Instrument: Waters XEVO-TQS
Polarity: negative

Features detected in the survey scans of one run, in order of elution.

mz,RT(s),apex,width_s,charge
295.625,347,3.9e6,14,-
294.536,347,3.4e6,12,-
296.009,347,3.4e6,10,-
228.967,347,2.5e6,24,-
305.229,347,2.2e6,8,-
268.924,347,1.9e6,31,-
268.988,347,1.8e6,20,-
228.775,347,1.6e6,27,-
126.701,347,1.5e6,47,-
293.128,347,1.3e6,16,-
61.635,349,6.2e6,59,-
296.073,349,4.3e6,14,-
296.137,349,3.1e6,10,-
296.201,349,2.8e6,10,-
316.755,349,2.5e6,33,-
316.691,349,2.3e6,27,-
296.393,349,2.3e6,16,-
317.139,349,2.3e6,18,-
316.947,349,2.0e6,27,-
127.021,349,1.6e6,37,-
317.075,349,1.5e6,33,-
256.822,349,1.1e6,20,-
327.320,351,3.6e6,16,-
62.083,353,6.6e6,88,-
135.603,353,3.9e6,41,-
293.064,353,2.0e6,16,-
313.553,353,1.8e6,8,-
61.891,355,5.9e6,86,-
136.179,355,5.6e6,35,-
316.563,355,2.1e6,39,-
325.527,355,1.7e6,14,-
229.096,355,1.5e6,16,-
283.331,357,1.0e7,12,-
283.011,357,9.4e6,10,-
283.203,357,8.3e6,8,-
282.947,357,8.3e6,8,-
283.139,357,8.0e6,8,-
282.883,357,7.2e6,8,-
282.819,357,7.2e6,8,-
283.267,357,6.9e6,6,-
